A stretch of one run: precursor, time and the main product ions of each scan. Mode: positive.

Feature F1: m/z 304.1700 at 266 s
136.062 (100), 137.065 (7), 167.009 (7), 198.953 (9), 200.091 (5),
223.048 (8), 225.082 (5), 233.156 (6), 242.242 (5), 244.022 (5),
260.178 (8), 260.194 (7), 264.075 (6), 266.175 (10), 267.088 (10),
268.147 (21), 274.019 (7), 286.158 (30), 288.053 (7), 289.043 (22),
289.088 (6), 289.180 (5), 290.045 (7)

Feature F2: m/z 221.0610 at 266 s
81.070 (5), 96.962 (17), 97.969 (100), 100.932 (4), 113.965 (15),
119.051 (4), 136.044 (4), 137.995 (8), 139.962 (5), 139.993 (4),
141.959 (67), 142.911 (4), 147.046 (18), 148.042 (5), 165.136 (5),
168.068 (5), 176.114 (5), 179.079 (4), 181.047 (5), 181.081 (5),
183.933 (9), 191.035 (4), 193.094 (4), 194.073 (4), 196.994 (4),
204.109 (7), 207.022 (5), 221.064 (27)

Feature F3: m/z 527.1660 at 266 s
184.077 (5), 277.213 (10), 283.062 (8), 310.073 (8), 323.095 (6),
324.978 (6), 331.083 (100), 332.080 (20), 339.212 (43), 339.233 (20),
340.214 (7), 356.179 (7), 364.250 (6), 365.271 (6), 381.182 (6),
410.258 (7), 412.295 (7), 427.035 (6), 449.121 (9), 453.032 (7),
464.318 (16), 465.316 (11), 475.286 (5), 508.294 (50), 508.468 (6),
509.299 (18), 525.298 (16), 527.169 (9)

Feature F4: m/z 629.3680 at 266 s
154.010 (7), 177.051 (4), 184.169 (26), 200.045 (4), 227.031 (4),
228.042 (13), 369.176 (8), 386.173 (12), 386.194 (4), 387.178 (37),
387.197 (8), 389.179 (17), 470.393 (100), 471.397 (19), 472.396 (5),
510.407 (4), 510.426 (11), 511.431 (8), 574.499 (6), 575.508 (6),
592.500 (29), 593.507 (24), 610.496 (18), 610.519 (63), 611.194 (5),
611.514 (20), 612.514 (8), 629.374 (4)

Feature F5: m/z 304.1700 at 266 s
106.034 (13), 122.031 (12), 135.112 (11), 136.062 (100), 143.092 (18),
173.866 (15), 217.065 (11), 223.088 (11), 231.180 (14), 263.162 (12),
267.068 (15), 268.147 (50), 269.151 (14), 272.184 (29), 281.165 (11),
286.157 (40), 286.184 (27), 287.166 (30), 288.048 (12), 288.201 (14),
289.040 (41), 289.183 (20)

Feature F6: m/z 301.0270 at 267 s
147.118 (4), 258.057 (12), 272.188 (9), 286.047 (100), 287.055 (16)

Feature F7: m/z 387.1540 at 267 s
198.150 (8), 199.150 (4), 255.089 (4), 331.124 (4), 333.145 (7),
333.169 (4), 334.154 (4), 340.216 (6), 340.285 (12), 345.115 (4),
347.137 (18), 348.145 (6), 349.145 (71), 350.142 (7), 350.159 (7),
350.263 (4), 351.161 (37), 352.167 (9), 367.155 (18), 367.173 (5),
368.261 (6), 368.278 (33), 369.172 (100), 369.284 (20), 370.174 (17),
371.183 (5), 372.179 (4), 385.161 (7)

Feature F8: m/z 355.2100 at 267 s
137.056 (9), 158.055 (7), 185.073 (13), 189.017 (9), 198.150 (7),
231.080 (9), 241.105 (7), 242.125 (7), 253.049 (11), 254.869 (11),
261.119 (9), 277.072 (7), 294.242 (7), 303.185 (8), 303.200 (7),
311.136 (7), 313.161 (7), 314.150 (8), 319.171 (8), 319.191 (17),
320.193 (8), 325.087 (11), 326.079 (10), 337.191 (37), 338.198 (13),
339.212 (100), 340.205 (12), 355.208 (25)

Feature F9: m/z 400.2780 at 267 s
119.049 (14), 146.033 (10), 151.039 (9), 169.100 (8), 186.151 (8),
207.025 (9), 219.066 (9), 260.827 (8), 270.137 (12), 312.066 (11),
317.203 (22), 323.180 (21), 359.145 (17), 359.234 (9), 361.108 (8),
363.176 (15), 366.241 (24), 367.248 (25), 381.180 (16), 382.248 (13),
382.298 (100), 383.111 (8), 383.270 (10), 383.308 (24), 384.075 (10),
384.261 (17), 385.195 (8)

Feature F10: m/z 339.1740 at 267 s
151.039 (24), 167.023 (10), 173.057 (42), 217.089 (10), 219.077 (14),
225.023 (28), 233.059 (27), 237.091 (12), 249.060 (20), 251.072 (9),
257.044 (50), 260.053 (10), 263.071 (23), 264.078 (11), 265.084 (18),
281.080 (16), 291.072 (17), 295.100 (11), 297.136 (11), 299.085 (9),
301.083 (10), 309.064 (10), 309.085 (19), 313.108 (100), 323.097 (18),
324.099 (37), 325.101 (11), 339.172 (16)

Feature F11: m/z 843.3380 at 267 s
177.052 (11), 267.058 (6), 311.089 (5), 323.098 (6), 329.083 (8),
343.081 (10), 365.129 (10), 365.728 (6), 383.158 (5), 399.156 (5),
462.199 (4), 524.525 (6), 537.141 (25), 538.133 (9), 550.309 (10),
555.140 (100), 556.142 (24), 556.166 (18), 557.145 (8), 560.116 (4),
561.638 (5), 581.135 (5), 597.160 (31), 598.162 (15), 599.157 (6),
649.267 (7), 668.195 (6), 827.342 (4)

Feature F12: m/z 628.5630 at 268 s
177.057 (2), 237.105 (3), 237.131 (4), 327.086 (2), 337.196 (15),
337.218 (2), 338.202 (3), 355.204 (2), 470.395 (11), 471.400 (4),
592.507 (4), 595.391 (7), 610.510 (5), 611.384 (4), 611.517 (8),
613.027 (3), 613.406 (100), 614.407 (21)

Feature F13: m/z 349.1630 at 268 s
211.041 (9), 223.041 (4), 237.056 (3), 249.058 (5), 265.051 (6),
265.072 (2), 266.058 (3), 267.068 (100), 268.071 (13), 323.092 (4),
331.179 (2), 333.204 (5), 335.222 (4), 349.168 (4)

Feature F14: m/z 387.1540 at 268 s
227.034 (2), 259.049 (3), 283.115 (2), 331.133 (3), 347.117 (4),
347.134 (4), 347.156 (5), 348.142 (4), 348.158 (4), 349.147 (100),
350.151 (17), 351.163 (3), 368.280 (4), 369.170 (6), 370.171 (3)

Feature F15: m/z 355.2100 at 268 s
137.062 (9), 175.090 (6), 185.071 (9), 188.071 (6), 226.147 (6),
231.070 (14), 253.183 (8), 254.866 (11), 259.204 (7), 266.097 (8),
267.047 (7), 277.087 (13), 294.251 (9), 295.142 (6), 309.109 (14),
313.166 (9), 315.152 (6), 317.076 (21), 317.190 (19), 319.186 (25),
320.194 (16), 336.221 (17), 337.103 (8), 337.198 (100), 338.196 (17),
338.265 (6), 339.209 (40), 340.214 (12)

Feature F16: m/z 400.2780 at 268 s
111.081 (9), 151.040 (9), 227.035 (40), 246.225 (8), 261.071 (12),
291.067 (7), 317.193 (24), 318.196 (10), 319.170 (14), 319.189 (15),
320.188 (11), 321.162 (17), 323.182 (10), 358.139 (7), 359.134 (16),
360.033 (17), 360.154 (24), 361.196 (19), 362.121 (11), 362.150 (8),
363.120 (9), 381.136 (11), 381.182 (8), 382.298 (100), 383.091 (7),
383.292 (15), 383.312 (7)

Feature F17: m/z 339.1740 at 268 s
95.087 (21), 151.042 (27), 177.050 (11), 182.052 (14), 211.067 (11),
239.035 (44), 240.034 (11), 251.098 (15), 256.026 (10), 256.119 (18),
257.049 (52), 258.033 (10), 265.093 (10), 279.092 (15), 281.082 (17),
295.092 (12), 296.087 (10), 296.107 (10), 297.135 (10), 299.096 (12),
301.069 (33), 301.094 (14), 309.074 (12), 310.080 (12), 313.106 (100),
314.098 (16), 321.177 (13), 339.173 (30)

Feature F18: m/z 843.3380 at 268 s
199.034 (4), 221.076 (3), 298.107 (3), 343.077 (15), 344.089 (3),
368.156 (3), 379.117 (3), 387.167 (3), 403.100 (3), 421.113 (3),
451.113 (6), 517.301 (3), 537.137 (3), 555.134 (5), 567.245 (3),
579.153 (4), 597.159 (100), 598.145 (18), 598.173 (26), 599.173 (17),
600.139 (3), 611.293 (5), 627.499 (4), 629.185 (3), 682.017 (3),
727.060 (3), 728.475 (3), 799.308 (5)

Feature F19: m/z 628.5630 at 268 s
337.197 (19), 338.204 (3), 595.393 (9), 611.371 (3), 613.405 (100),
614.411 (12)

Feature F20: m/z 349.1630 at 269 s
131.087 (2), 201.036 (4), 211.046 (5), 223.045 (2), 251.100 (3),
265.053 (6), 267.069 (100), 268.070 (14), 269.079 (3), 309.121 (2),
323.088 (2), 333.180 (3), 333.201 (3), 335.223 (4)

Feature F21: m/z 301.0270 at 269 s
153.020 (100), 167.059 (24), 186.149 (13), 191.038 (14), 217.047 (13),
222.091 (16), 224.165 (17), 229.060 (16), 231.032 (18), 243.213 (13),
245.044 (16), 246.047 (15), 246.059 (17), 256.038 (20), 262.037 (28),
262.067 (19), 263.072 (29), 265.131 (25), 273.039 (27), 274.048 (87),
275.052 (18), 283.110 (20), 285.029 (27), 286.047 (31), 287.049 (13)

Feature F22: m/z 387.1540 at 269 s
183.031 (2), 185.051 (3), 315.109 (3), 347.149 (11), 348.148 (6),
349.147 (100), 350.149 (10), 369.173 (4)

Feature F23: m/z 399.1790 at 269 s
228.161 (10), 239.064 (9), 258.161 (14), 290.265 (13), 296.116 (14),
296.249 (10), 297.981 (9), 308.011 (8), 312.296 (8), 314.015 (16),
315.017 (9), 317.168 (9), 317.198 (23), 319.191 (12), 322.262 (8),
339.099 (12), 340.282 (16), 357.144 (12), 359.034 (70), 360.028 (10),
360.138 (8), 361.136 (15), 366.150 (8), 377.045 (9), 382.283 (34),
382.299 (100), 383.302 (46), 384.239 (10)

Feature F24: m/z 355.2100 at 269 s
137.059 (50), 177.126 (11), 231.064 (21), 267.120 (9), 275.058 (14),
283.097 (39), 295.100 (15), 296.095 (12), 301.174 (8), 305.088 (10),
309.109 (29), 310.051 (8), 310.121 (17), 311.134 (8), 313.110 (9),
317.066 (35), 317.200 (20), 318.074 (8), 319.184 (38), 320.191 (8),
336.228 (29), 337.109 (36), 337.179 (33), 337.196 (100), 338.110 (9),
338.197 (12), 339.212 (16), 340.086 (9)

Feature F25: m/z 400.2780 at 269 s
93.070 (9), 135.077 (8), 200.175 (7), 228.158 (7), 235.028 (9),
239.060 (18), 258.165 (12), 259.168 (8), 317.187 (7), 319.183 (16),
339.223 (7), 340.286 (12), 354.179 (8), 359.034 (39), 360.142 (8),
363.161 (8), 369.122 (9), 381.289 (14), 382.296 (100), 383.203 (7),
383.297 (26), 386.283 (9)

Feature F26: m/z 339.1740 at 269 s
173.062 (68), 174.062 (49), 193.010 (44), 206.113 (57), 224.105 (41),
235.071 (49), 239.042 (88), 251.099 (42), 261.118 (45), 265.097 (42),
268.133 (40), 270.090 (44), 294.213 (45), 296.261 (42), 297.118 (58),
297.165 (42), 299.086 (55), 299.109 (100), 301.077 (56), 303.156 (38),
306.085 (45), 308.101 (61), 310.078 (58), 313.110 (84), 321.167 (50),
322.212 (98), 323.090 (46), 323.247 (79)

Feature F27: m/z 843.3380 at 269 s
149.020 (2), 177.053 (3), 343.079 (15), 344.082 (3), 459.161 (3),
537.136 (4), 555.143 (3), 579.144 (6), 597.156 (100), 598.161 (27),
599.156 (6)

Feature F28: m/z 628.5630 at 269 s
200.152 (4), 237.106 (4), 255.122 (3), 267.066 (4), 319.190 (3),
337.193 (19), 448.293 (2), 478.238 (2), 479.088 (4), 532.439 (3),
586.526 (2), 588.159 (2), 595.396 (12), 609.326 (2), 609.496 (2),
610.523 (2), 611.375 (2), 613.405 (100), 614.409 (19)

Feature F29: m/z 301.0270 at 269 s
145.046 (27), 153.024 (27), 153.114 (27), 167.061 (34), 177.053 (28),
188.067 (30), 206.038 (33), 211.155 (40), 215.025 (34), 217.064 (28),
217.092 (48), 225.158 (27), 229.051 (49), 234.071 (36), 245.047 (33),
258.110 (35), 260.966 (44), 262.065 (98), 263.058 (66), 263.076 (30),
273.038 (36), 273.109 (27), 274.049 (100), 275.051 (30), 283.112 (45),
283.295 (28), 285.168 (36), 286.035 (33)

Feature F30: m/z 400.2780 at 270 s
106.053 (47), 171.136 (29), 197.076 (31), 227.037 (36), 239.055 (68),
258.172 (75), 283.135 (36), 317.197 (69), 317.225 (54), 318.193 (69),
321.155 (32), 340.286 (59), 343.203 (30), 344.099 (57), 354.239 (68),
359.038 (83), 359.142 (31), 360.031 (54), 360.171 (38), 361.158 (59),
361.203 (68), 363.163 (62), 372.316 (30), 382.077 (65), 382.289 (100),
382.311 (75), 383.303 (83), 400.283 (95)

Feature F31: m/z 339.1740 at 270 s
151.042 (35), 158.092 (19), 159.065 (23), 173.060 (25), 206.121 (18),
239.035 (26), 239.064 (14), 247.071 (15), 251.094 (20), 256.984 (17),
257.034 (27), 257.052 (15), 259.100 (17), 261.119 (38), 278.095 (31),
280.186 (27), 295.099 (16), 297.128 (16), 299.112 (100), 301.074 (31),
301.103 (21), 305.199 (20), 313.123 (18), 320.199 (16), 322.172 (18)

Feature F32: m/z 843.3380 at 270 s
127.044 (3), 163.017 (3), 187.019 (3), 343.080 (12), 344.079 (2),
534.345 (3), 537.137 (20), 538.136 (4), 555.148 (22), 556.152 (11),
579.156 (5), 597.159 (100), 598.162 (34), 599.167 (10)

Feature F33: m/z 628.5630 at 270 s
177.061 (3), 286.107 (3), 317.170 (3), 319.173 (7), 335.183 (8),
337.196 (25), 353.193 (2), 371.214 (4), 379.139 (4), 485.293 (2),
513.249 (4), 530.271 (4), 531.319 (4), 542.329 (2), 551.193 (3),
552.602 (3), 595.374 (3), 595.401 (6), 596.338 (7), 596.394 (2),
611.253 (3), 611.390 (10), 611.511 (2), 612.292 (3), 612.389 (3),
613.406 (100), 614.400 (16), 614.422 (5)

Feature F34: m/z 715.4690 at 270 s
197.049 (4), 225.022 (4), 227.037 (67), 228.040 (10), 229.038 (16),
245.046 (6), 257.047 (4), 267.067 (18), 268.068 (4), 277.087 (4),
279.089 (14), 281.085 (5), 331.134 (7), 332.144 (4), 348.146 (7),
349.146 (100), 350.148 (22), 351.145 (5), 366.150 (5), 367.157 (61),
368.157 (16), 369.156 (26), 384.168 (5), 385.167 (37), 386.170 (10),
387.167 (25), 388.170 (5), 399.147 (6)

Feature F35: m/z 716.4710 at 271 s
140.985 (5), 155.000 (5), 197.048 (8), 199.040 (5), 227.037 (85),
228.040 (15), 229.037 (41), 230.040 (5), 231.034 (12), 245.047 (9),
267.068 (13), 279.090 (17), 281.085 (15), 331.136 (6), 349.146 (100),
350.150 (36), 351.153 (8), 367.155 (57), 368.158 (24), 369.157 (53),
370.159 (12), 371.152 (9), 385.164 (33), 386.167 (15), 387.150 (12),
387.170 (33), 388.168 (9), 389.165 (8)

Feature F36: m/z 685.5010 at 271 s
317.200 (2), 319.190 (3), 335.182 (3), 337.195 (14), 351.177 (3),
354.221 (3), 355.212 (4), 369.185 (100), 370.190 (21), 371.193 (4),
383.199 (13), 384.202 (3), 395.204 (2), 409.215 (10), 410.219 (3),
455.276 (3), 473.283 (4), 491.294 (89), 492.297 (26), 493.301 (3),
505.309 (8), 509.307 (14), 510.313 (5), 531.326 (4), 613.402 (32),
614.405 (11), 615.411 (3), 631.412 (3)

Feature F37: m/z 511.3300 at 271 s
117.035 (1), 145.029 (2), 177.055 (5), 349.271 (6), 350.275 (1),
367.279 (1), 431.315 (3), 449.324 (10), 450.325 (2), 451.321 (1),
475.304 (2), 492.296 (1), 493.314 (11), 494.316 (4), 511.325 (100)

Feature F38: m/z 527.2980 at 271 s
109.099 (4), 155.107 (4), 185.043 (2), 227.125 (2), 299.148 (6),
319.195 (2), 320.100 (2), 325.098 (3), 331.084 (12), 332.082 (3),
365.226 (2), 365.263 (3), 369.176 (4), 369.191 (3), 370.180 (2),
383.239 (3), 385.116 (4), 407.110 (2), 468.272 (3), 490.293 (3),
491.305 (2), 492.276 (4), 497.145 (4), 497.180 (5), 498.164 (2),
508.290 (3), 509.278 (2), 527.295 (100)

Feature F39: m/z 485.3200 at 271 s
116.109 (22), 145.029 (6), 151.074 (6), 187.076 (6), 194.080 (7),
259.082 (8), 266.051 (6), 305.142 (13), 317.135 (6), 321.117 (6),
325.198 (12), 326.268 (8), 401.222 (8), 402.226 (28), 413.082 (16),
413.202 (13), 427.242 (8), 430.206 (8), 445.282 (7), 453.269 (6),
453.319 (9), 467.288 (7), 467.337 (6), 469.224 (7), 469.335 (8),
471.269 (10), 485.324 (100)

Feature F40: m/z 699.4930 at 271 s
211.066 (5), 251.162 (3), 261.119 (6), 267.058 (2), 333.168 (5),
349.162 (8), 351.179 (4), 367.177 (5), 368.190 (3), 369.194 (100),
370.200 (28), 371.167 (3), 371.195 (2), 371.215 (3), 395.187 (5),
397.184 (2), 479.214 (5), 541.258 (3), 542.083 (2), 629.207 (2),
639.200 (3)

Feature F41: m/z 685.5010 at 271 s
145.032 (12), 237.098 (8), 277.093 (16), 278.087 (9), 331.082 (9),
331.145 (7), 336.182 (8), 337.196 (17), 339.210 (11), 351.120 (6),
359.202 (8), 360.142 (6), 369.186 (100), 370.187 (15), 383.190 (10),
383.212 (6), 409.219 (10), 465.203 (11), 491.297 (98), 492.289 (7),
492.311 (22), 505.312 (13), 509.312 (17), 510.297 (7), 524.454 (6),
613.398 (22), 614.403 (7), 646.231 (7)

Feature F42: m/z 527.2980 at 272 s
147.051 (9), 156.138 (26), 209.042 (10), 211.136 (12), 277.064 (46),
278.062 (10), 299.155 (9), 300.149 (7), 307.074 (35), 325.103 (13),
331.083 (60), 332.089 (16), 352.119 (7), 353.103 (9), 365.261 (7),
385.256 (8), 402.981 (7), 427.126 (8), 462.768 (7), 481.063 (23),
494.114 (8), 497.171 (21), 497.190 (7), 508.184 (8), 510.329 (10),
511.069 (14), 511.303 (9), 527.304 (100)

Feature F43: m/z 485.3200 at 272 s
116.108 (26), 137.057 (37), 177.053 (44), 184.072 (23), 293.058 (35),
300.175 (27), 307.099 (34), 324.106 (23), 365.150 (23), 368.175 (31),
369.177 (31), 395.029 (29), 405.081 (27), 409.076 (34), 410.178 (24),
411.111 (25), 413.086 (39), 415.179 (53), 426.216 (26), 458.136 (36),
466.216 (24), 467.257 (31), 468.304 (26), 469.223 (24), 469.290 (41),
470.300 (23), 471.266 (27), 485.323 (100)

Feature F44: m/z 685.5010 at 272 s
147.035 (43), 177.047 (29), 237.043 (19), 237.108 (48), 261.112 (46),
277.091 (17), 278.093 (34), 279.089 (30), 297.186 (36), 331.087 (22),
336.186 (39), 337.198 (55), 339.087 (26), 339.214 (100), 356.086 (18),
357.086 (25), 357.107 (41), 365.140 (24), 367.153 (19), 369.172 (16),
369.195 (26), 385.147 (22), 469.288 (20), 488.081 (17), 490.095 (17),
631.439 (34), 666.420 (18), 669.457 (20)

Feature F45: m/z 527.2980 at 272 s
150.094 (7), 198.030 (8), 224.075 (8), 236.045 (7), 253.049 (10),
277.065 (31), 286.105 (10), 307.091 (24), 308.077 (7), 314.046 (10),
323.083 (8), 325.078 (20), 325.117 (9), 331.081 (100), 333.093 (7),
335.175 (8), 340.246 (14), 348.092 (10), 364.262 (22), 385.170 (8),
385.222 (7), 457.110 (15), 487.036 (14), 497.172 (10), 509.288 (8),
511.296 (9), 512.436 (9), 513.216 (8)

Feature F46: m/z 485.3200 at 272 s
149.064 (30), 155.072 (18), 176.082 (53), 177.055 (49), 195.066 (18),
279.078 (18), 322.161 (21), 329.076 (18), 358.174 (40), 382.145 (36),
384.071 (27), 395.061 (22), 397.039 (19), 407.228 (25), 414.176 (21),
415.176 (100), 423.172 (28), 441.122 (29), 444.214 (23), 445.266 (19),
447.268 (22), 450.332 (41), 466.233 (22), 467.244 (27), 469.218 (18),
469.253 (30), 469.303 (38), 485.314 (77)

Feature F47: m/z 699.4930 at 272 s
147.043 (35), 177.055 (54), 178.057 (49), 221.992 (26), 228.039 (35),
237.109 (31), 262.119 (38), 291.013 (32), 333.129 (25), 368.178 (35),
369.151 (65), 369.192 (100), 370.200 (46), 371.121 (28), 372.000 (64),
373.119 (43), 375.160 (40), 387.170 (26), 395.188 (55), 397.136 (66),
407.658 (48), 535.030 (42), 639.210 (52), 670.761 (41), 680.376 (35),
681.410 (40), 682.360 (26), 682.536 (28)

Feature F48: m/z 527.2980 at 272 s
145.029 (9), 151.039 (11), 171.121 (7), 200.028 (6), 220.097 (6),
255.145 (7), 277.061 (6), 284.069 (16), 285.075 (34), 299.154 (8),
313.071 (15), 325.111 (18), 326.704 (12), 329.070 (9), 330.069 (34),
331.082 (100), 332.091 (26), 333.079 (7), 368.172 (7), 369.165 (8),
381.138 (6), 416.039 (13), 442.121 (8), 482.288 (6), 487.129 (8),
508.283 (13), 512.267 (8), 527.290 (73)

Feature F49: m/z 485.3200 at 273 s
108.966 (29), 133.099 (33), 145.036 (30), 170.923 (36), 184.078 (36),
185.078 (39), 227.028 (31), 237.059 (37), 242.175 (29), 263.084 (41),
263.096 (27), 283.165 (30), 296.111 (29), 309.113 (26), 338.239 (39),
345.113 (43), 345.923 (26), 364.134 (32), 369.196 (31), 399.133 (46),
409.075 (25), 410.177 (29), 415.175 (56), 427.114 (28), 431.184 (46),
453.198 (36), 467.234 (33), 485.324 (100)

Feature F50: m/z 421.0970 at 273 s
145.027 (11), 177.055 (22), 187.133 (8), 192.144 (13), 240.090 (10),
267.065 (9), 269.077 (11), 298.200 (21), 333.164 (10), 351.175 (11),
361.105 (15), 362.111 (13), 363.104 (9), 368.246 (13), 368.262 (31),
379.173 (21), 380.163 (12), 381.139 (12), 381.170 (17), 383.134 (21),
383.154 (100), 384.136 (8), 384.162 (10), 385.285 (32), 386.273 (25),
393.130 (13), 403.299 (65), 404.282 (12)

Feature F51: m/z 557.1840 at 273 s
81.034 (3), 99.044 (4), 117.040 (4), 125.061 (4), 127.037 (3),
145.028 (71), 146.036 (6), 156.140 (8), 169.053 (5), 177.055 (100),
178.059 (8), 185.061 (3), 255.063 (3), 271.155 (3), 285.082 (5),
303.091 (5), 303.120 (3), 355.135 (3), 382.182 (3), 387.257 (5),
397.182 (3), 407.128 (3), 426.257 (4), 497.222 (3), 539.219 (3),
539.331 (4), 540.469 (4), 555.352 (3)

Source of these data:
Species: Lecanicillium psalliotae
Instrument: Xevo TQ MS
Strain: H35
Medium: oats
Data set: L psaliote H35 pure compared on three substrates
